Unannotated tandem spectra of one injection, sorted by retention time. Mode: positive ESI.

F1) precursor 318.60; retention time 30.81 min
LARGE: m/z 312.3580 313.3662
SMALL: m/z 60.0785 119.0821 131.0806 213.1239 267.0811 313.3538 313.3712 313.3761

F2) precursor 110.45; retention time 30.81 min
LARGE: m/z 57.9337 59.9296 62.9277
SMALL: m/z 58.0641 59.0719 64.9257 71.9272 72.9356 77.0370 98.9598

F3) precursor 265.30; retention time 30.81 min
LARGE: m/z 57.0671 105.0677 115.9592 119.0821 143.0818 143.0851 145.0990 241.1582 256.2942 256.2987

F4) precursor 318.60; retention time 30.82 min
LARGE: m/z 312.3605
SMALL: m/z 57.0692 60.0796 145.0990 267.0811 313.0855 313.3513 313.3613 313.3662 314.3661

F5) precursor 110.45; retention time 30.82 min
LARGE: m/z 57.9337 59.9296
SMALL: m/z 55.9338 58.0641 59.0708 62.9277 71.9284 72.9368 77.0370 98.9598

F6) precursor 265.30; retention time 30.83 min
LARGE: m/z 55.0532 105.0663 119.0821 119.0852 133.0975 143.0818 143.0851 145.0990 157.0971 256.2964

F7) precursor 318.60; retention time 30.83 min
LARGE: m/z 312.3605 313.3613 313.3687
SMALL: m/z 60.0796 107.0833 119.0821 161.0937 185.1327 267.0811 314.3661

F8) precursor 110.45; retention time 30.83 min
LARGE: m/z 57.9337 59.9296
SMALL: m/z 58.0642 59.0719 62.9278 71.9273 72.9357 77.0384 91.0523 98.9600

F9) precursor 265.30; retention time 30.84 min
LARGE: m/z 105.0679 107.0835 107.0864 119.0823 119.0853 143.0836 145.0991 157.0990 241.1519 256.2967

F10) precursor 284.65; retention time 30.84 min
LARGE: m/z 119.0868 133.0960 143.0819 157.0990 159.1132 169.1007 183.1136 193.0943 202.8657 223.1446

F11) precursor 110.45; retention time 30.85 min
LARGE: m/z 57.9337 59.9296
SMALL: m/z 58.0642 62.9278 64.9269 71.9273 72.9357 77.0359 77.0384 98.9586

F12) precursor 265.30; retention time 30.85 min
LARGE: m/z 57.0682 105.0679 115.9608 119.0823 131.0840 133.0977 143.0836 157.0990 171.1111 256.2967

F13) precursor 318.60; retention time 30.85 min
LARGE: m/z 312.3609 313.3641
SMALL: m/z 60.0797 60.0819 147.1151 171.1148 267.0768 267.0837 313.0858 313.3740

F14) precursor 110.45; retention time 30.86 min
LARGE: m/z 57.9337 59.9285
SMALL: m/z 58.0631 59.0719 62.9277 71.9272 72.9357 77.0371 83.9350 98.9599

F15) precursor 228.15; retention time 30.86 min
LARGE: m/z 55.0532 67.0525 91.0509 105.0678 119.0822 119.0852 133.0992 143.0835 145.0973 157.0972

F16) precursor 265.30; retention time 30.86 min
LARGE: m/z 57.0693 95.0853 105.0663 115.9607 119.0822 133.0992 143.0818 157.0972 241.1539 256.3010

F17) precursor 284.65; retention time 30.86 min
LARGE: m/z 57.0671 119.0822 119.0852 133.0992 145.0990 159.1095 159.1166 183.1192 202.8656 235.1656

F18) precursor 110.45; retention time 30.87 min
LARGE: m/z 57.9337 59.9296 62.9277
SMALL: m/z 58.0641 59.0719 64.9257 71.9272 72.9369 77.0383 98.9599

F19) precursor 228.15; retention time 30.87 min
LARGE: m/z 79.0524 91.0523 105.0663 119.0806 119.0852 129.0681 131.0839 133.0992 143.0818 157.0989

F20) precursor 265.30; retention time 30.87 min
LARGE: m/z 55.0532 57.0671 105.0678 119.0837 131.0823 133.0992 143.0835 157.1024 241.1539 241.1582

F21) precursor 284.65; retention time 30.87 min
LARGE: m/z 57.0682 119.0837 131.0823 145.0973 159.1148 169.0950 193.0981 235.1635 235.1678 282.2215

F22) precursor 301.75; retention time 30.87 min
LARGE: m/z 137.1298
SMALL: m/z 81.0685 81.0723 95.0826 109.0976 138.1345 143.0835 145.1007 181.0996 295.2360

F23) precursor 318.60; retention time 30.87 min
LARGE: m/z 312.3581 312.3631 313.3638
SMALL: m/z 60.0796 109.0976 109.1005 121.1022 267.0766 267.0812 313.3589

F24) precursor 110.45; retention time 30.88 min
LARGE: m/z 57.9337 59.9296 62.9277
SMALL: m/z 58.0641 59.0719 64.9257 71.9272 72.9356 77.0370 98.9599

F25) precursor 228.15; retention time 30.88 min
LARGE: m/z 77.0370 91.0522 93.0687 105.0678 119.0821 119.0852 128.0604 133.0991 143.0801 157.0971

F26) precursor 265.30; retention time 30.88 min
LARGE: m/z 57.0682 57.0703 105.0663 109.0990 119.0821 133.0975 143.0818 145.0990 241.1560 256.2987

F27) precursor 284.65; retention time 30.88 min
LARGE: m/z 57.0682 105.0678 119.0806 131.0839 159.1131 159.1166 207.1147 235.1634 235.1677 281.2200

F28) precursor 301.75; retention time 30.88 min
LARGE: m/z 137.1298
SMALL: m/z 81.0647 81.0672 95.0840 105.0663 107.0834 109.1005 119.0821 138.1344 171.1146

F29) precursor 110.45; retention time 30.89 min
LARGE: m/z 57.9337 59.9296
SMALL: m/z 58.0641 59.0708 62.9277 71.9284 72.9356 77.0370 91.0536 98.9599

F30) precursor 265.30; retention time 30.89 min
LARGE: m/z 57.0703 105.0663 109.1005 115.9622 119.0837 143.0818 157.0971 241.1582 256.2965 256.3010

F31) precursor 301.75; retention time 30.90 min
LARGE: m/z 137.1314
SMALL: m/z 81.0685 91.0549 95.0826 95.0853 109.0976 138.1311 138.1344 145.0990 145.1024

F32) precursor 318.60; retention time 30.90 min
LARGE: m/z 312.3606 312.3705 313.3663
SMALL: m/z 60.0785 133.1008 145.1007 312.3755 313.3563 313.3737 313.3787

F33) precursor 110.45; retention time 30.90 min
LARGE: m/z 57.9337 59.9295
SMALL: m/z 58.0641 59.0719 62.9277 71.9272 72.9356 77.0370 91.0536 98.9598

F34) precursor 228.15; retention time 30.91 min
LARGE: m/z 91.0536 93.0673 105.0663 105.0692 119.0836 131.0822 133.0991 143.0834 145.0989 157.0971

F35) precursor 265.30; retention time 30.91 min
LARGE: m/z 57.0692 95.0826 115.9637 119.0821 143.0834 159.1165 213.1608 241.1560 256.2964 256.3009

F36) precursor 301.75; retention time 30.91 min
LARGE: m/z 137.1297
SMALL: m/z 55.0532 57.0682 81.0685 81.0710 95.0826 119.0821 138.1311 138.1344 145.0989

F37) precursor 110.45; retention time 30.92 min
LARGE: m/z 57.9337 59.9295 62.9277
SMALL: m/z 58.0641 59.0708 64.9257 71.9284 72.9356 77.0383 98.9598

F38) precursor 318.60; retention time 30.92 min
LARGE: m/z 312.3630 313.3662
SMALL: m/z 57.0692 60.0774 60.0796 119.0821 169.0986 313.3538 314.3685 315.1980

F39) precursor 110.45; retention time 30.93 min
LARGE: m/z 57.9336 59.9295 62.9277
SMALL: m/z 58.0641 59.0719 64.9256 72.9356 77.0370 91.0535 98.9598

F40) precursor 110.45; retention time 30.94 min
LARGE: m/z 57.9336 59.9284
SMALL: m/z 58.0630 59.0708 61.9261 62.9277 71.9284 72.9356 77.0370 98.9598

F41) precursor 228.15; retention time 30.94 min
LARGE: m/z 79.0524 91.0535 105.0663 119.0821 129.0664 131.0822 133.0991 143.0817 145.0989 155.0800

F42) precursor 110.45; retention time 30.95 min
LARGE: m/z 57.9337 59.9296 62.9277
SMALL: m/z 55.9338 58.0641 59.0719 64.9257 72.9356 77.0370 98.9598

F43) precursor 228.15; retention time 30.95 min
LARGE: m/z 91.0536 93.0673 105.0663 105.0692 119.0821 119.0852 131.0839 143.0835 145.0973 157.0989

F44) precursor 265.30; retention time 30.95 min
LARGE: m/z 57.0692 105.0677 119.0836 143.0818 143.0851 145.1006 157.0989 241.1516 241.1603 256.2964

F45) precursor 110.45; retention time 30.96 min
LARGE: m/z 57.9337 59.9296
SMALL: m/z 55.9338 58.0641 59.0719 62.9288 72.9356 77.0370 91.0522 98.9598

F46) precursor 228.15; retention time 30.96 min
LARGE: m/z 55.0542 91.0536 93.0687 105.0677 119.0852 131.0839 133.0975 143.0835 145.0990 171.1128

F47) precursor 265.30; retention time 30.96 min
LARGE: m/z 57.0692 95.0853 105.0677 115.9607 143.0835 165.0647 241.1538 241.1603 256.2942 256.2987

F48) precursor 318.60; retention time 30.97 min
LARGE: m/z 312.3605 313.3662
SMALL: m/z 57.0692 60.0796 109.0990 145.0990 171.1146 199.1435 311.2350 313.1774

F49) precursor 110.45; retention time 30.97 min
LARGE: m/z 57.9336 59.9295
SMALL: m/z 58.0641 59.0719 62.9277 64.9256 72.9356 77.0382 98.9584 98.9612

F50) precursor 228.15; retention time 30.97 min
LARGE: m/z 79.0524 93.0673 105.0677 119.0821 131.0838 133.0974 133.1007 143.0851 145.1006 157.1005

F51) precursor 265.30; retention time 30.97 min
LARGE: m/z 93.0686 109.0990 119.0851 133.0991 145.0989 157.0953 159.1112 241.1537 241.1602 256.2986

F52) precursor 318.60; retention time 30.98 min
LARGE: m/z 312.3653 313.3636
SMALL: m/z 60.0796 105.0663 119.0836 133.1007 313.2120 313.3586 313.3785 315.1928

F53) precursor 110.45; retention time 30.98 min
LARGE: m/z 57.9336 59.9295
SMALL: m/z 58.0641 59.0719 62.9277 64.9256 71.9272 72.9356 77.0382 98.9598

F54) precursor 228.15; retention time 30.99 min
LARGE: m/z 55.0532 91.0535 93.0686 105.0677 105.0706 119.0836 133.0991 143.0851 145.0989 157.0988

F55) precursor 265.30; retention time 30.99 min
LARGE: m/z 81.0684 115.9622 131.0822 133.0991 143.0834 145.1006 173.1295 183.1133 241.1537 241.1602

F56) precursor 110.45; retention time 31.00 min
LARGE: m/z 57.9337 59.9295 62.9277
SMALL: m/z 58.0641 59.0719 64.9257 72.9356 77.0370 91.0522 98.9598

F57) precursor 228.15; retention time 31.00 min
LARGE: m/z 55.0542 79.0524 91.0536 105.0692 119.0836 131.0838 133.0975 143.0834 145.0989 157.1006

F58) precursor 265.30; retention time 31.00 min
LARGE: m/z 57.0671 57.0692 105.0692 115.9622 119.0836 143.0834 145.0989 157.0988 256.2919 256.2986

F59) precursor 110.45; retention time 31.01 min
LARGE: m/z 57.9337 59.9295 62.9277
SMALL: m/z 58.0641 59.0719 64.9257 71.9272 72.9356 77.0370 98.9598

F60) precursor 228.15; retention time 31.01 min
LARGE: m/z 55.0522 57.0682 79.0536 81.0685 93.0673 105.0677 119.0836 131.0822 133.0975 157.0988

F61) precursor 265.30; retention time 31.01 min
LARGE: m/z 105.0692 115.9607 115.9637 119.0821 131.0822 133.0975 143.0834 145.0989 157.0971 256.2964

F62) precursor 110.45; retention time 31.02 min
LARGE: m/z 57.9337 59.9296 62.9277
SMALL: m/z 58.0641 59.0719 64.9257 72.9356 77.0383 91.0536 98.9598

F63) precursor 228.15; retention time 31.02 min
LARGE: m/z 55.0532 57.0682 91.0536 93.0673 105.0677 107.0833 119.0821 133.0991 137.0936 145.0973

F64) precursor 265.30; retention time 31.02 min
LARGE: m/z 81.0685 107.0848 119.0852 133.1008 143.0818 145.0990 159.1148 169.0968 256.2942 256.2987

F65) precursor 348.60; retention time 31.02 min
LARGE: m/z 119.0821 133.0975 145.1006 159.1130 171.1109 173.1314 200.0698 326.9605 327.0722 339.2305

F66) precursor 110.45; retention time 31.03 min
LARGE: m/z 57.9337 59.9296 62.9277
SMALL: m/z 58.0641 59.0719 64.9257 72.9368 77.0370 91.0522 98.9598

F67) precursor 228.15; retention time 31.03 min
LARGE: m/z 77.0370 81.0672 91.0522 93.0687 105.0663 105.0692 119.0821 119.0852 131.0839 133.0991

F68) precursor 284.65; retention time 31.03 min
LARGE: m/z 55.0532 67.0525 69.0677 81.0685 105.0663 119.0837 125.0596 131.0839 147.1132 210.1889

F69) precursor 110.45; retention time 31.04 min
LARGE: m/z 57.9337 59.9296
SMALL: m/z 58.0630 59.0719 62.9277 64.9257 72.9356 77.0370 91.0536 98.9598

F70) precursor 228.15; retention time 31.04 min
LARGE: m/z 57.0682 67.0525 79.0536 81.0685 91.0536 93.0687 105.0663 105.0692 119.0837 133.0975

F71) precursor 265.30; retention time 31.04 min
LARGE: m/z 57.0692 95.0826 107.0848 115.9622 119.0837 143.0818 143.0851 145.1007 256.2942 256.3055

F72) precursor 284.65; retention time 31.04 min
LARGE: m/z 55.0532 81.0672 81.0698 95.0826 95.0853 107.0833 119.0837 125.0565 145.0973 210.1950

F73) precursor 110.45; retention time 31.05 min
LARGE: m/z 57.9337 59.9296
SMALL: m/z 58.0641 59.0719 62.9277 64.9257 72.9356 77.0370 91.0536 98.9598

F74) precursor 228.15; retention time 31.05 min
LARGE: m/z 55.0168 55.0522 79.0524 81.0672 91.0536 93.0687 105.0678 107.0848 119.0837 133.1008

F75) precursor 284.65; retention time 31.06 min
LARGE: m/z 81.0685 95.0812 105.0649 105.0678 107.0819 121.0991 125.0565 133.0991 145.0990 210.1910

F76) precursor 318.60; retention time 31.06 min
LARGE: m/z 312.3506 312.3606 313.3638
SMALL: m/z 57.0661 60.0796 105.0663 107.0833 286.1619 286.1690 313.3762

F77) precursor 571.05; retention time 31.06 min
LARGE: m/z 225.1074 511.3221 511.3284 511.3348 561.2026 561.2125 561.2258 561.2458 562.2207 562.2274

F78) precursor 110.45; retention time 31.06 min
LARGE: m/z 57.9337 59.9296
SMALL: m/z 58.0641 59.0719 62.9277 64.9257 71.9273 72.9357 77.0371 98.9599

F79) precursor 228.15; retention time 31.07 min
LARGE: m/z 55.0178 57.0682 79.0537 81.0685 105.0692 119.0837 133.0976 143.0802 145.0973 157.0972

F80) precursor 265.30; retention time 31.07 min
LARGE: m/z 57.0693 105.0649 115.9623 119.0837 131.0823 143.0818 145.0973 157.0972 256.2921 256.2966

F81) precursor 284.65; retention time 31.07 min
LARGE: m/z 81.0673 81.0711 95.0840 119.0852 125.0550 133.0976 153.0501 167.0657 210.1931 210.1972

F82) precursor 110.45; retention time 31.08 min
LARGE: m/z 57.9337 59.9296 62.9277
SMALL: m/z 58.0631 59.0719 64.9257 72.9357 77.0371 91.0523 98.9599

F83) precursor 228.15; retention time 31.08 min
LARGE: m/z 55.0168 57.0682 77.0371 79.0537 81.0673 91.0523 93.0687 105.0678 119.0822 129.0681

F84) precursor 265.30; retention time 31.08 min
LARGE: m/z 57.0693 105.0649 115.9593 115.9623 133.1008 145.0973 157.0954 157.0990 169.1024 256.2988

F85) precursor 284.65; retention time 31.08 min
LARGE: m/z 55.0522 69.0689 81.0698 95.0840 119.0807 125.0566 145.0973 145.1024 153.0535 210.1931

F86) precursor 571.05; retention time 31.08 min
LARGE: m/z 489.2052 511.3414 561.2228 562.2376
SMALL: m/z 511.3223 515.3110 527.2764 527.3248 531.2490 549.2444

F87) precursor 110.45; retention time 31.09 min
LARGE: m/z 57.9337 59.9296
SMALL: m/z 58.0641 59.0719 62.9277 64.9257 72.9357 77.0370 91.0523 98.9599

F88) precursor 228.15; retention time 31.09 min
LARGE: m/z 55.0168 57.0682 79.0512 91.0523 93.0673 105.0692 119.0821 119.0852 143.0835 157.0989

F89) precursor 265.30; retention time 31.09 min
LARGE: m/z 57.0693 105.0692 115.9622 119.0852 133.0992 145.0990 159.1148 256.2920 256.2965 256.3010

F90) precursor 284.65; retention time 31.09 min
LARGE: m/z 81.0672 105.0692 107.0848 109.1005 125.0565 133.0975 143.0818 145.1007 153.0500 210.1890

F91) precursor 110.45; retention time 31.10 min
LARGE: m/z 57.9337 59.9296 62.9277
SMALL: m/z 58.0641 59.0708 64.9257 72.9357 77.0370 83.9363 98.9599

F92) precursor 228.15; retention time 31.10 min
LARGE: m/z 55.0157 79.0537 91.0536 105.0678 119.0821 133.0992 143.0818 145.0973 145.1007 169.0969

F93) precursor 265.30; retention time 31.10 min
LARGE: m/z 57.0693 81.0685 105.0678 115.9622 115.9653 119.0837 131.0839 143.0818 256.2965 256.3010

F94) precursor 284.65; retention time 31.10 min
LARGE: m/z 69.0677 81.0660 81.0685 95.0853 105.0663 107.0819 109.1005 119.0837 133.0992 210.1930

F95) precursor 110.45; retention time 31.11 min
LARGE: m/z 57.9337 59.9296
SMALL: m/z 58.0642 59.0709 62.9278 64.9257 72.9357 83.9363 91.0537 98.9585

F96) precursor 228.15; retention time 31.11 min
LARGE: m/z 77.0359 77.0383 81.0686 91.0523 93.0688 105.0693 119.0822 119.0853 131.0840 155.0837

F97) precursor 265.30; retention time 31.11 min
LARGE: m/z 105.0678 115.9608 119.0838 133.1009 143.0819 145.0991 157.0990 159.1132 183.1136 256.2967

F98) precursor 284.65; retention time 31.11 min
LARGE: m/z 55.0522 81.0673 95.0840 107.0849 109.0991 119.0868 133.1009 145.0974 153.0536 221.1337

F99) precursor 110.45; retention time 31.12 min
LARGE: m/z 57.9337 59.9296 62.9278
SMALL: m/z 58.0642 59.0719 64.9257 72.9369 77.0371 91.0537 98.9599

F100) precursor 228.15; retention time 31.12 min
LARGE: m/z 55.0533 77.0371 79.0525 91.0523 93.0674 93.0701 105.0678 119.0838 131.0824 143.0836

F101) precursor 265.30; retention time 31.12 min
LARGE: m/z 105.0678 115.9608 119.0807 145.0974 145.1008 157.1008 159.1149 171.1148 202.8677 256.2967

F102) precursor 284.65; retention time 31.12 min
LARGE: m/z 55.0522 81.0660 81.0686 83.0473 107.0820 119.0822 119.0868 145.0991 157.0973 169.0988

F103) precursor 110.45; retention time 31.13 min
LARGE: m/z 57.9337 59.9296
SMALL: m/z 58.0641 59.0719 61.9261 62.9277 72.9357 77.0371 91.0523 98.9599

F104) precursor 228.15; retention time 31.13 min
LARGE: m/z 57.0693 77.0371 91.0536 93.0674 105.0678 119.0822 119.0868 131.0807 143.0852 145.0990

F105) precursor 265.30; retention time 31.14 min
LARGE: m/z 55.0543 57.0682 119.0852 131.0839 145.0990 157.0989 159.1113 159.1149 256.2965 256.3010

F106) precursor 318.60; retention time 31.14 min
LARGE: m/z 312.3606 312.3681 313.3614
SMALL: m/z 57.0693 60.0786 121.0975 267.0766 267.0858 313.3713 315.2231

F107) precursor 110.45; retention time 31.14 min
LARGE: m/z 57.9337 59.9296
SMALL: m/z 58.0641 59.0708 62.9277 64.9257 72.9345 77.0383 91.0536 98.9599

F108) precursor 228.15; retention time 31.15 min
LARGE: m/z 91.0536 93.0687 105.0678 119.0822 119.0852 133.0992 143.0801 143.0835 145.0990 169.0987

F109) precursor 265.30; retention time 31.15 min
LARGE: m/z 57.0693 105.0663 115.9607 115.9638 119.0837 131.0839 143.0818 183.1154 256.2943 256.2988

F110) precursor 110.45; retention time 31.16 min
LARGE: m/z 57.9337 59.9296 62.9277
SMALL: m/z 58.0631 59.0719 72.9357 77.0358 91.0523 98.9585 98.9613

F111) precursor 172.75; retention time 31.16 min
LARGE: m/z 62.9277 77.0371 91.0536 105.0678 115.0525 119.0822 128.0589 129.0665 143.0802 143.0835

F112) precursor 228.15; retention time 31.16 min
LARGE: m/z 57.0682 77.0371 91.0523 91.0550 105.0678 119.0837 143.0835 145.0990 157.0990 169.0969

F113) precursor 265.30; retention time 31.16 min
LARGE: m/z 57.0682 105.0692 115.9623 119.0822 119.0852 133.0976 143.0818 145.0990 157.0990 256.2943

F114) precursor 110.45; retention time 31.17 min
LARGE: m/z 57.9337 59.9296
SMALL: m/z 58.0641 62.9277 64.9257 65.0377 72.9357 77.0371 91.0536 98.9599

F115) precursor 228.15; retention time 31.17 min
LARGE: m/z 55.0522 91.0523 93.0687 105.0678 105.0707 119.0822 119.0852 133.0976 145.0973 157.0990

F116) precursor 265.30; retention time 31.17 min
LARGE: m/z 57.0682 95.0840 115.9608 119.0837 133.0992 143.0835 145.0990 159.1131 256.2966 256.3011

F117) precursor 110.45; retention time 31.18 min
LARGE: m/z 57.9337 59.9296
SMALL: m/z 58.0642 62.9278 65.0366 72.9357 77.0371 83.9363 91.0523 98.9600

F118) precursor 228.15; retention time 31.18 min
LARGE: m/z 91.0510 93.0688 105.0664 119.0823 131.0824 143.0819 143.0870 145.0991 157.1008 169.0970

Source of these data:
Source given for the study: Water
Preparation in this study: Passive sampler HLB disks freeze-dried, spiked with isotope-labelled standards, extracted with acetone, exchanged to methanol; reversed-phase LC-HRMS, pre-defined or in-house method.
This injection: method: in-house method, reversed-phase LC-HRMS; material: river water passive sampler extract
MassIVE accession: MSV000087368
